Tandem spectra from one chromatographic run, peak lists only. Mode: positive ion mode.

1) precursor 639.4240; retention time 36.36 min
[115.086, 76],[133.085, 51],[159.073, 59],[184.072, 51],[211.129, 57],[226.956, 86],[248.204, 49],[249.212, 57],[257.213, 65],[265.003, 57],[274.231, 54],[282.284, 54],[283.005, 57],[285.183, 51],[291.157, 51],[292.241, 57],[301.140, 92],[304.253, 51],[351.303, 54],[357.353, 46],[358.151, 57],[363.844, 54],[366.134, 92],[369.195, 59],[369.315, 73],[375.198, 62],[389.233, 51],[488.291, 51],[553.294, 54],[583.411, 100],[609.788, 51],[620.627, 59],[629.549, 65],[635.444, 57],[636.434, 95]

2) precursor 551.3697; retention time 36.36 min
[113.058, 30],[123.119, 32],[126.030, 32],[146.982, 38],[156.977, 32],[176.991, 32],[184.075, 56],[207.129, 30],[209.019, 33],[248.202, 35],[270.288, 29],[272.253, 27],[291.242, 32],[292.301, 30],[295.273, 33],[309.268, 32],[328.284, 35],[352.870, 43],[379.175, 22],[394.409, 27],[425.202, 32],[447.345, 27],[448.340, 32],[482.204, 30],[505.294, 32],[511.292, 35],[547.389, 33],[548.380, 100],[549.390, 43]

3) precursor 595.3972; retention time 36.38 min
[95.083, 5],[104.107, 4],[115.087, 100],[116.071, 8],[133.097, 9],[141.067, 4],[157.096, 7],[159.077, 9],[209.190, 15],[277.263, 5],[281.262, 4],[305.257, 18],[323.268, 63],[324.258, 21],[341.279, 64],[342.278, 11],[351.299, 16],[359.289, 15],[369.310, 8],[371.325, 14],[372.328, 5],[465.230, 4],[526.284, 7],[579.515, 5]

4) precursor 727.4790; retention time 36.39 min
[124.116, 8],[127.151, 8],[128.155, 8],[135.003, 9],[146.980, 17],[151.114, 8],[167.106, 9],[175.097, 12],[176.067, 9],[180.107, 8],[184.072, 100],[186.125, 9],[200.953, 11],[237.162, 8],[266.296, 11],[279.272, 8],[320.866, 8],[325.308, 9],[335.298, 9],[337.272, 54],[338.294, 9],[362.925, 14],[363.293, 27],[364.262, 8],[365.294, 13],[458.262, 9],[526.289, 33],[527.283, 8],[528.265, 9],[542.494, 33],[543.490, 19],[666.486, 46],[667.488, 21],[668.503, 15],[707.867, 8],[725.552, 65]

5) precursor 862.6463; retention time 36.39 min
[264.268, 39],[265.269, 8],[490.492, 4],[502.496, 20],[503.505, 6],[520.509, 100],[521.514, 34],[522.515, 8],[844.612, 5]

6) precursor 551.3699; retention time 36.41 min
[120.962, 35],[129.049, 35],[149.022, 40],[158.962, 59],[183.099, 38],[184.071, 35],[213.118, 35],[226.962, 40],[227.130, 32],[228.129, 32],[244.269, 37],[270.282, 40],[271.278, 49],[272.128, 38],[282.240, 30],[287.146, 24],[309.276, 56],[345.200, 32],[379.177, 24],[380.167, 33],[387.282, 41],[411.298, 25],[448.338, 29],[463.259, 30],[465.231, 51],[475.327, 35],[481.266, 32],[487.312, 40],[493.286, 38],[514.271, 32],[540.481, 41],[547.366, 25],[548.383, 100],[549.388, 89],[549.607, 24]

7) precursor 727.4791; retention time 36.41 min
[104.108, 13],[109.106, 10],[146.981, 14],[147.079, 11],[167.971, 10],[175.093, 10],[175.144, 9],[184.029, 10],[184.073, 97],[187.144, 12],[221.251, 11],[226.951, 10],[263.237, 10],[264.925, 10],[266.280, 10],[287.272, 10],[336.944, 11],[337.274, 12],[354.219, 10],[357.193, 10],[363.292, 23],[388.872, 12],[430.911, 14],[520.521, 10],[526.288, 51],[527.303, 15],[542.490, 60],[543.492, 23],[585.522, 10],[589.517, 10],[590.234, 10],[666.483, 100],[667.483, 38],[724.547, 11],[725.403, 10],[725.559, 36]

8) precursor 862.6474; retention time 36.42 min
[264.268, 40],[265.271, 11],[282.277, 8],[490.498, 4],[502.497, 15],[503.501, 5],[520.508, 100],[521.514, 39],[522.517, 5],[844.618, 7]

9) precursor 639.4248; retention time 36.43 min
[115.096, 31],[116.097, 29],[121.017, 62],[137.134, 34],[157.124, 32],[158.962, 46],[159.003, 37],[160.967, 35],[184.071, 40],[191.133, 31],[209.117, 34],[226.951, 82],[242.920, 31],[254.183, 32],[270.278, 35],[282.273, 34],[301.135, 100],[309.281, 29],[317.198, 37],[333.288, 34],[351.300, 79],[352.295, 42],[363.153, 31],[365.229, 29],[368.306, 29],[373.302, 31],[461.320, 37],[506.318, 29],[526.286, 29],[551.542, 29],[601.110, 34],[609.578, 31],[611.656, 32],[624.372, 31],[624.477, 29],[637.014, 31]

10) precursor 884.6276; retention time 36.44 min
[226.951, 100],[362.926, 54],[431.098, 63],[498.937, 69],[522.214, 54],[527.295, 49],[642.492, 66],[726.564, 63],[816.506, 49],[867.224, 54]

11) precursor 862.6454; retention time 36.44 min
[264.267, 55],[265.272, 10],[282.278, 7],[502.498, 19],[503.497, 7],[520.508, 100],[521.511, 34],[522.513, 10],[844.613, 4]

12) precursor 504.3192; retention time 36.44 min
[120.968, 17],[164.006, 5],[195.002, 12],[341.306, 31],[342.308, 7],[363.288, 5],[381.296, 9],[443.253, 18],[444.256, 6],[461.262, 100],[462.267, 28],[463.270, 5]

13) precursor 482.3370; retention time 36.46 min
[124.016, 4],[155.009, 8],[173.020, 4],[310.310, 13],[311.311, 5],[341.305, 100],[342.308, 21],[343.307, 6]

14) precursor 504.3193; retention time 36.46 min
[120.966, 16],[145.997, 6],[164.009, 5],[176.993, 4],[195.004, 11],[341.305, 37],[342.307, 7],[381.295, 8],[443.254, 15],[444.257, 5],[461.264, 100],[462.267, 24],[463.264, 6]

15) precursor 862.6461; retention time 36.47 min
[264.268, 32],[265.271, 8],[282.279, 8],[502.498, 14],[503.502, 6],[520.508, 100],[521.512, 29],[522.518, 5],[844.619, 6],[845.634, 4]

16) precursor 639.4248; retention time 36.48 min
[123.079, 48],[133.088, 45],[158.974, 48],[184.075, 61],[205.126, 48],[211.984, 48],[215.088, 80],[226.954, 45],[227.865, 52],[227.946, 55],[247.202, 48],[267.033, 57],[290.123, 45],[301.145, 100],[352.310, 45],[358.358, 52],[359.205, 50],[360.212, 43],[363.167, 43],[365.133, 43],[369.321, 50],[370.311, 55],[385.242, 64],[393.385, 43],[408.263, 48],[430.891, 45],[473.309, 43],[514.289, 48],[583.410, 75]

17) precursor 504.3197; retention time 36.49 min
[120.965, 10],[145.998, 6],[176.992, 4],[195.003, 9],[341.305, 34],[342.309, 9],[381.295, 4],[443.254, 13],[461.264, 100],[462.265, 24],[463.273, 5]

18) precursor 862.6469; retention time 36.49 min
[264.268, 50],[265.271, 13],[282.280, 5],[502.497, 18],[503.495, 5],[520.508, 100],[521.508, 38],[522.513, 4],[844.609, 10]

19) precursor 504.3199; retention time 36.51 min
[120.966, 14],[145.997, 5],[164.007, 5],[195.003, 13],[341.303, 48],[342.309, 7],[381.299, 8],[443.252, 15],[444.251, 6],[461.263, 100],[462.268, 23],[463.269, 4]

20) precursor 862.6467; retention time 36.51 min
[252.272, 6],[264.268, 47],[265.272, 12],[502.497, 17],[503.500, 10],[504.508, 5],[520.509, 100],[521.510, 32],[522.512, 9],[844.621, 4],[845.619, 5]

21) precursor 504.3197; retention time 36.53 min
[120.966, 7],[145.999, 8],[195.003, 12],[341.305, 30],[342.309, 7],[443.252, 15],[444.258, 6],[461.263, 100],[462.268, 23],[463.270, 4]

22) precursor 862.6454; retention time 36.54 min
[264.268, 46],[265.272, 12],[282.277, 5],[502.497, 16],[503.499, 9],[504.512, 7],[520.508, 100],[521.512, 46],[522.512, 9],[538.515, 7],[844.614, 6],[845.613, 4]

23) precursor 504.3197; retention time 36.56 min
[120.967, 14],[145.998, 6],[195.002, 13],[341.306, 36],[342.309, 12],[381.296, 8],[443.255, 15],[461.264, 100],[462.268, 27],[463.266, 7]

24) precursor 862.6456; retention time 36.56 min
[264.268, 51],[265.271, 8],[502.496, 16],[503.503, 8],[520.508, 100],[521.511, 31],[522.520, 7],[662.261, 5],[844.614, 8],[845.610, 5]

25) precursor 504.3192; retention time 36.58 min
[120.966, 11],[145.998, 5],[195.003, 10],[341.305, 33],[342.307, 8],[443.253, 14],[461.264, 100],[462.267, 21]

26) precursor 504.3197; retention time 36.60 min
[120.966, 12],[176.992, 4],[195.003, 16],[341.304, 31],[342.307, 7],[381.299, 5],[443.253, 12],[461.264, 100],[462.268, 24]

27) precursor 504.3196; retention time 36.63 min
[120.966, 11],[145.999, 5],[164.009, 5],[195.003, 19],[341.304, 36],[342.307, 9],[381.298, 7],[443.252, 17],[444.256, 4],[461.264, 100],[462.266, 20],[463.269, 7]

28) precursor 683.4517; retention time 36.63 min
[45.986, 26],[104.107, 55],[158.962, 24],[165.090, 20],[175.097, 19],[177.110, 21],[184.072, 19],[226.947, 26],[243.123, 25],[301.143, 21],[309.732, 20],[318.258, 24],[330.196, 25],[352.280, 33],[363.931, 19],[370.162, 24],[380.174, 23],[401.242, 15],[407.248, 22],[423.364, 22],[465.245, 19],[485.287, 20],[487.276, 100],[488.272, 52],[526.301, 15],[527.294, 15],[546.354, 64],[547.353, 33],[548.376, 23],[551.275, 20],[552.560, 26],[557.253, 21]

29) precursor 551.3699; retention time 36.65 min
[124.998, 12],[126.070, 5],[164.936, 4],[167.981, 7],[184.073, 100],[185.076, 6],[199.094, 7],[215.108, 5],[258.103, 4],[270.274, 8],[279.185, 5],[291.140, 5],[321.212, 4],[387.282, 5],[480.272, 6],[487.378, 5],[488.294, 4],[489.285, 10],[490.290, 8],[506.423, 4],[507.262, 4],[513.802, 4],[549.345, 5],[549.620, 4]

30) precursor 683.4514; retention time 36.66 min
[80.995, 26],[101.062, 29],[104.108, 34],[105.115, 30],[133.094, 27],[135.093, 32],[158.964, 66],[161.131, 25],[171.113, 27],[184.072, 26],[226.949, 32],[247.205, 26],[273.225, 22],[278.073, 25],[279.152, 27],[291.225, 27],[292.251, 27],[335.266, 26],[347.242, 34],[352.269, 29],[352.302, 25],[404.276, 26],[406.309, 29],[409.260, 26],[465.246, 25],[487.280, 57],[488.269, 17],[492.289, 31],[515.295, 32],[526.277, 39],[546.363, 100],[547.346, 56],[548.358, 32],[617.451, 25],[680.373, 21],[681.396, 26]

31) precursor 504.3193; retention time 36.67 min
[120.966, 12],[145.997, 5],[176.992, 4],[195.002, 15],[341.305, 34],[342.306, 10],[381.296, 4],[443.251, 19],[461.263, 100],[462.266, 24]

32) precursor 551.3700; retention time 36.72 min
[98.035, 4],[104.107, 9],[184.073, 100],[185.076, 5],[186.081, 5],[227.120, 4],[425.224, 5],[490.288, 8]

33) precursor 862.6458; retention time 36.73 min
[264.269, 45],[265.273, 13],[282.277, 9],[502.498, 20],[503.500, 6],[520.509, 100],[521.513, 39],[522.519, 7],[526.290, 6],[546.357, 5],[844.618, 7]

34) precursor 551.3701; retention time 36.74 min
[104.106, 11],[105.112, 9],[146.981, 5],[184.073, 100],[185.077, 6],[199.092, 6],[244.124, 5],[309.277, 6],[425.216, 5],[489.283, 11]

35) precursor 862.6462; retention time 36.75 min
[264.268, 49],[265.271, 10],[282.277, 7],[502.500, 15],[503.502, 7],[520.508, 100],[521.511, 36],[522.514, 8],[844.609, 5]

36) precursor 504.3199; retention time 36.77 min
[120.966, 12],[145.998, 5],[164.007, 5],[195.002, 19],[341.305, 37],[342.308, 8],[363.286, 4],[443.253, 13],[461.264, 100],[462.267, 25],[463.272, 5]

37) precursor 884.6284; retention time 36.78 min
[104.105, 45],[184.069, 34],[226.950, 29],[283.253, 38],[349.286, 31],[353.280, 31],[362.921, 35],[362.953, 37],[430.912, 23],[487.277, 54],[526.291, 32],[527.297, 31],[533.239, 31],[546.352, 100],[547.360, 63],[548.364, 22],[614.330, 60],[662.256, 29],[678.225, 25]

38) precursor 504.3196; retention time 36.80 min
[120.966, 12],[145.998, 7],[164.009, 4],[195.003, 12],[341.304, 35],[342.307, 7],[443.252, 17],[444.254, 4],[461.264, 100],[462.266, 26],[463.265, 6]

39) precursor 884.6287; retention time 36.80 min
[104.111, 18],[242.925, 16],[367.261, 16],[430.922, 19],[485.282, 16],[487.271, 14],[504.324, 17],[524.362, 15],[526.295, 16],[527.276, 11],[546.352, 100],[547.346, 22],[547.388, 12],[548.356, 13],[549.167, 21],[556.436, 16],[566.868, 16],[666.479, 22],[725.531, 18],[725.576, 18]

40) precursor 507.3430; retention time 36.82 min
[95.085, 5],[120.966, 15],[142.059, 5],[145.998, 10],[195.003, 19],[200.101, 5],[341.305, 39],[342.310, 14],[343.309, 5],[367.322, 11],[368.325, 5],[381.187, 4],[381.292, 10],[443.250, 19],[444.255, 4],[461.264, 100],[462.268, 45],[463.270, 8],[504.298, 5]

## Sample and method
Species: Homo sapiens
Acquired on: maXis
Study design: Sputum samples from people with cystic fibrosis are compared with samples from non-CF (healthy) individuals by LC-MS/MS on a maXis instrument. The design supports a comparison of disease groups.
Clinical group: cystic fibrosis
Method: maXis instrument, HPLC
Material: sputum
Project: CF sputum HPLC CF v non-CF maxis
